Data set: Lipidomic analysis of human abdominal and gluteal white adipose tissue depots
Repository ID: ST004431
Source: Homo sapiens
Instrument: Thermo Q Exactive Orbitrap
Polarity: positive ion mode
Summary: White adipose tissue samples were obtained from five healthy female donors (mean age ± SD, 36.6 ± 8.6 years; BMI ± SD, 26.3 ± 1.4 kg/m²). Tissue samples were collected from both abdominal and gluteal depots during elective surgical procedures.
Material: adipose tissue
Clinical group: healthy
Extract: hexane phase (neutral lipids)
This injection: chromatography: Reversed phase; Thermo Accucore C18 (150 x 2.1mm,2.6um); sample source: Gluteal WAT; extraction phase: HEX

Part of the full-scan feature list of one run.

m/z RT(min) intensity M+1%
835.765 21.82 1.1e6 -
966.849 21.90 3.8e5 -
899.736 21.95 5.6e5 -
447.279 21.95 4.0e5 -
263.237 21.95 3.6e5 -
949.745 21.99 1.3e6 63
646.382 21.99 4.3e5 -
284.295 21.99 3.5e5 -
496.422 21.99 3.4e5 -
845.702 22.04 1.2e6 -
941.835 22.04 1.1e6 -
824.668 22.08 1.2e6 -
846.705 22.08 1.1e6 -
617.552 22.08 7.6e5 -
839.750 22.08 5.5e5 -
640.464 22.08 4.6e5 -
251.047 22.08 3.5e5 -
531.410 22.08 2.7e5 -
867.747 22.12 1.3e6 60
959.804 22.12 9.9e5 78
975.761 22.12 5.0e5 -
639.577 22.12 4.9e5 -
512.417 22.12 3.7e5 -
752.641 22.12 3.5e5 -
963.760 22.17 1.8e6 69
1006.881 22.17 8.8e5 73
924.738 22.17 7.2e5 -
552.412 22.17 4.7e5 -
563.541 22.21 1.1e6 -
796.741 22.21 6.1e5 61
791.752 22.21 5.4e5 -
589.520 22.21 4.3e5 -
953.731 22.21 3.9e5 -
680.482 22.21 3.8e5 -
834.760 22.21 3.8e5 -
368.425 22.21 3.8e5 -
968.864 22.25 1.1e6 80
813.732 22.25 8.2e5 -
841.731 22.25 8.1e5 -
537.525 22.25 6.1e5 44
535.510 22.25 5.9e5 -
378.249 22.25 5.3e5 -
818.725 22.25 4.8e5 -
840.759 22.25 4.3e5 -
875.828 22.25 4.2e5 -
329.006 22.25 3.8e5 -
423.200 22.25 3.6e5 -
464.359 22.25 3.1e5 -
885.729 22.30 1.6e6 58
361.223 22.30 1.6e6 -
937.744 22.30 1.2e6 -
872.810 22.30 1.0e6 -
305.304 22.30 2.7e5 -
354.286 22.30 2.6e5 -
600.468 22.30 2.3e5 -
864.873 22.34 1.6e6 -
563.504 22.34 8.4e5 -
438.380 22.34 5.9e5 -
420.333 22.34 3.8e5 -
540.449 22.34 2.0e5 -
820.778 22.39 1.4e6 44
971.885 22.39 8.1e5 59
1020.784 22.39 4.8e5 -
508.386 22.39 4.8e5 -
408.370 22.39 2.5e5 -
822.793 22.43 7.2e5 83
526.433 22.43 5.1e5 -
584.526 22.43 4.2e5 -
369.126 22.43 3.1e5 -
332.332 22.43 2.4e5 -
380.338 22.43 2.3e5 -
304.155 22.43 2.0e5 -
994.762 22.47 4.9e5 -
314.269 22.47 2.8e5 -
283.191 22.47 2.3e5 -
848.808 22.52 1.3e6 70
396.368 22.52 4.8e5 -
544.459 22.52 3.6e5 -
976.887 22.60 7.8e5 82
570.459 22.60 4.5e5 -
629.553 22.60 2.7e5 -
938.854 22.78 1.5e6 61
601.520 22.78 4.7e5 -
607.560 22.87 1.3e6 -
863.794 22.87 1.1e6 -
951.880 22.91 5.8e5 -
839.750 22.91 5.6e5 -
950.872 22.91 5.5e5 -
419.248 22.91 3.5e5 -
408.369 22.91 3.3e5 -
955.855 22.96 6.9e5 -
378.249 22.96 4.8e5 -
589.556 23.00 6.9e5 -
968.746 23.00 6.1e5 -
941.729 23.00 5.6e5 -
1019.746 23.00 5.5e5 85
1034.913 23.00 4.9e5 -
1127.998 23.00 4.3e5 -
341.306 23.00 3.9e5 -
368.426 23.00 3.5e5 -
611.546 23.00 2.9e5 -
263.238 23.00 2.8e5 -
970.882 23.04 1.8e6 70
1008.895 23.04 1.3e6 68
424.364 23.04 3.8e5 -
308.280 23.04 2.0e5 -
867.782 23.09 1.8e6 60
848.809 23.09 1.4e6 -
395.364 23.09 1.1e6 -
845.802 23.09 7.6e5 73
852.937 23.09 7.4e5 -
942.738 23.09 6.4e5 67
915.717 23.09 6.3e5 -
596.439 23.09 4.4e5 -
380.338 23.09 2.3e5 -
600.469 23.09 2.0e5 -
640.588 23.09 2.0e5 -
991.791 23.13 8.3e5 68
1126.994 23.13 5.6e5 -
523.474 23.13 3.8e5 -
896.778 23.18 1.1e6 -
895.774 23.18 1.1e6 -
939.779 23.18 8.4e5 60
993.735 23.18 5.9e5 -
792.709 23.18 4.3e5 -
619.567 23.18 4.3e5 -
845.744 23.18 3.6e5 -
284.332 23.18 2.7e5 -
874.825 23.22 1.3e6 53
591.572 23.22 5.0e5 -
943.853 23.22 4.7e5 -
500.396 23.22 2.1e5 -
313.274 23.26 8.6e5 19
980.865 23.26 6.9e5 -
887.748 23.26 4.7e5 72
646.381 23.26 4.3e5 -
565.521 23.26 4.1e5 -
553.416 23.26 1.6e5 -
647.459 23.26 1.6e5 -
979.809 23.31 1.7e6 73
847.761 23.31 1.4e6 -
537.525 23.31 1.2e6 42
819.782 23.31 1.1e6 63
794.725 23.31 8.6e5 53
1031.823 23.31 8.4e5 68
949.820 23.31 7.0e5 77
959.966 23.31 6.1e5 -
818.725 23.31 5.7e5 -
549.489 23.31 4.3e5 40
684.490 23.31 3.5e5 -
429.374 23.31 3.0e5 -
572.490 23.31 2.9e5 -
861.773 23.31 2.7e5 -
674.413 23.31 2.2e5 -
903.750 23.31 2.1e5 -
597.442 23.31 2.0e5 -
965.778 23.35 1.2e6 72
821.744 23.35 1.1e6 -
591.536 23.35 8.7e5 48
593.551 23.35 8.5e5 44
613.561 23.35 5.9e5 -
822.793 23.35 5.5e5 -
844.742 23.35 5.0e5 -
659.599 23.35 4.1e5 64
565.556 23.35 3.1e5 -
922.788 23.35 2.7e5 -
956.752 23.35 2.6e5 -
1048.814 23.35 2.5e5 -
277.129 23.35 2.0e5 -
563.506 23.35 1.7e5 -
823.760 23.39 1.6e6 -
869.759 23.39 1.5e6 80
893.765 23.39 7.4e5 -
394.354 23.39 4.6e5 -
797.744 23.39 3.7e5 -
992.902 23.39 3.3e5 -
634.877 23.39 2.5e5 -
314.147 23.39 2.4e5 -
273.185 23.39 2.1e5 -
982.768 23.39 2.1e5 -
702.865 23.39 1.7e5 -
291.196 23.39 1.6e5 -
940.870 23.44 1.8e6 64
850.825 23.44 1.4e6 50
849.813 23.44 8.1e5 -
544.459 23.44 4.8e5 -
827.710 23.44 2.3e5 -
350.327 23.44 2.0e5 -
1015.869 23.44 2.0e5 -
311.258 23.44 2.0e5 -
516.391 23.44 1.9e5 -
825.700 23.44 1.8e5 -
447.905 23.44 1.8e5 -
882.763 23.48 7.3e5 -
768.709 23.48 3.1e5 -
758.223 23.48 3.0e5 -
764.642 23.48 2.6e5 -
489.399 23.48 2.4e5 -
851.708 23.48 1.8e5 -
637.308 23.48 1.6e5 -
557.446 23.48 1.2e5 -
815.750 23.53 1.1e6 56
631.567 23.53 9.8e5 39
1102.998 23.53 7.1e5 72
836.771 23.53 5.8e5 -
474.307 23.53 4.5e5 -
793.763 23.53 4.2e5 -
259.154 23.53 2.9e5 -
607.559 23.53 2.4e5 -
584.475 23.53 1.9e5 -
865.767 23.53 1.7e5 -
932.741 23.57 1.4e6 68
995.783 23.57 9.2e5 -
1073.791 23.57 8.9e5 63
932.714 23.57 8.4e5 -
1156.030 23.57 7.2e5 -
877.841 23.57 5.8e5 -
1141.790 23.57 5.0e5 76
889.807 23.57 4.1e5 -
639.577 23.57 3.9e5 -
772.543 23.57 2.0e5 -
937.875 23.61 7.6e5 -
1022.792 23.61 6.2e5 -
1023.809 23.61 4.0e5 -
834.757 23.61 3.6e5 -
998.783 23.61 2.7e5 -
1133.968 23.61 2.6e5 -
1064.770 23.61 2.5e5 -
281.175 23.61 2.0e5 -
390.322 23.61 1.7e5 -
712.610 23.61 1.6e5 -
740.640 23.61 1.5e5 -
604.540 23.66 7.8e5 -
1036.924 23.66 7.3e5 80
1004.918 23.66 6.8e5 58
339.290 23.66 6.8e5 -
610.542 23.66 6.3e5 -
796.740 23.66 6.1e5 -
1131.759 23.66 3.4e5 46
989.932 23.66 3.0e5 -
728.517 23.66 2.4e5 -
337.274 23.66 2.2e5 -
531.409 23.66 2.0e5 -
376.270 23.66 1.4e5 -
1129.014 23.70 1.2e6 71
893.797 23.70 1.2e6 63
638.573 23.70 8.6e5 -
977.852 23.70 8.5e5 -
921.827 23.70 5.1e5 -
1181.048 23.70 5.1e5 81
824.807 23.70 4.4e5 59
819.728 23.70 3.6e5 -
1159.980 23.70 3.3e5 77
488.873 23.70 3.1e5 -
371.163 23.70 2.4e5 -
379.917 23.70 1.7e5 -
975.912 23.74 1.1e6 -
851.828 23.74 8.5e5 -
966.887 23.74 7.3e5 67
968.900 23.74 6.6e5 -
640.464 23.74 4.0e5 -
1155.028 23.79 1.1e6 -
996.780 23.79 8.6e5 67
906.520 23.79 2.9e5 -
527.436 23.79 1.7e5 -
911.859 23.83 9.5e5 -
1115.769 23.83 7.6e5 70
1037.753 23.83 3.1e5 -
808.740 23.83 2.9e5 -
309.228 23.83 2.6e5 -
1105.003 23.83 2.1e5 -
1047.781 23.88 1.2e6 53
969.765 23.88 1.0e6 75
362.226 23.88 3.9e5 -
540.448 23.88 3.0e5 -
1034.913 23.88 3.0e5 -
553.416 23.88 1.6e5 -
978.909 23.92 8.9e5 59
1105.738 23.92 4.3e5 53
585.530 23.92 3.0e5 -
867.780 23.97 8.8e5 67
584.526 23.97 4.1e5 -
835.760 23.97 3.0e5 -
285.243 23.97 2.4e5 -
252.189 23.97 2.0e5 -
738.662 23.97 2.0e5 -
576.508 23.97 1.9e5 -
642.533 23.97 1.6e5 -
640.587 24.01 2.1e5 -
591.572 24.06 8.3e5 41
824.809 24.06 4.2e5 66
766.693 24.06 3.3e5 -
873.828 24.06 3.1e5 69
393.291 24.06 2.0e5 -
600.469 24.06 2.0e5 -
810.754 24.06 1.8e5 -
340.293 24.06 1.6e5 -
433.332 24.06 1.6e5 -
967.810 24.10 3.6e5 75
1008.897 24.10 2.9e5 -
1143.028 24.10 2.8e5 80
288.254 24.10 1.6e5 -
268.212 24.10 1.5e5 -
953.778 24.14 1.4e6 60
977.853 24.14 8.4e5 71
923.804 24.14 6.9e5 -
482.406 24.14 6.4e5 -
943.748 24.14 4.8e5 61
1021.766 24.14 4.2e5 72
988.022 24.14 3.9e5 -
987.809 24.14 3.4e5 -
654.333 24.14 2.9e5 -
460.364 24.14 2.4e5 -
970.881 24.14 2.1e5 -
930.887 24.14 1.9e5 -
531.410 24.14 1.4e5 -
702.537 24.14 1.3e5 -
836.808 24.19 1.4e6 63
1040.998 24.19 5.6e5 66
1059.854 24.19 3.6e5 -
1037.930 24.19 3.1e5 -
952.890 24.19 2.8e5 75
1170.049 24.19 2.1e5 -
922.787 24.19 1.3e5 -
1017.883 24.23 1.1e6 67
1038.939 24.23 3.9e5 72
1067.013 24.23 3.9e5 92
841.763 24.23 3.6e5 -
337.274 24.23 1.9e5 -
670.562 24.23 1.8e5 -
565.555 24.28 6.3e5 -
847.813 24.28 4.7e5 -
915.779 24.28 3.2e5 -
582.511 24.28 1.5e5 -
968.903 24.32 1.1e6 64
947.842 24.32 4.9e5 69
283.264 24.32 2.7e5 -
993.815 24.32 2.3e5 -
314.278 24.32 1.5e5 -
941.796 24.36 9.6e5 64
1183.060 24.36 5.9e5 71
1135.981 24.36 3.7e5 76
973.856 24.36 2.6e5 -
1188.017 24.36 2.2e5 96
439.383 24.36 1.6e5 -
898.789 24.41 1.4e6 -
897.789 24.41 1.3e6 -
1131.026 24.41 7.5e5 86
300.290 24.41 2.9e5 -
861.775 24.41 1.9e5 -
626.236 24.41 1.6e5 -
995.921 24.41 1.2e5 -
878.855 24.45 4.1e5 84
858.760 24.45 1.9e5 -
1033.839 24.50 9.2e5 65
890.818 24.50 5.0e5 66
1023.811 24.50 2.8e5 -
1050.826 24.50 2.3e5 -
1101.828 24.50 2.2e5 -
865.806 24.50 2.0e5 -
545.462 24.50 1.7e5 -
558.858 24.50 1.3e5 -
843.778 24.54 1.5e6 60
612.558 24.54 1.2e6 -
1157.043 24.54 1.1e6 83
1161.999 24.54 5.2e5 81
904.870 24.54 4.7e5 62
661.613 24.54 3.9e5 -
1105.010 24.54 3.4e5 63
1032.954 24.54 2.8e5 -
518.406 24.54 1.4e5 -
267.232 24.54 1.3e5 -
949.857 24.59 1.4e6 69
1007.834 24.59 1.1e6 67
1005.883 24.59 9.5e5 -
994.874 24.59 4.9e5 -
357.148 24.59 4.6e5 -
1026.940 24.59 2.8e5 87
857.756 24.59 2.6e5 -
385.179 24.59 1.6e5 -
970.917 24.63 1.8e6 72
921.826 24.63 8.9e5 68
975.871 24.63 6.0e5 68
527.436 24.63 1.7e5 -
517.431 24.72 4.1e5 -
680.482 24.72 3.2e5 43
898.737 24.72 1.8e5 -
1008.829 24.76 5.9e5 -
935.964 24.76 4.7e5 -
633.582 24.76 3.9e5 -
997.798 24.76 2.9e5 -
1075.808 24.76 2.5e5 -
635.598 24.76 2.5e5 -
1024.817 24.76 2.4e5 -
1006.939 24.76 2.4e5 -
370.296 24.76 1.6e5 -
605.552 24.81 5.2e5 37
293.197 24.81 1.8e5 -
738.662 24.81 1.5e5 -
769.710 24.81 1.4e5 -
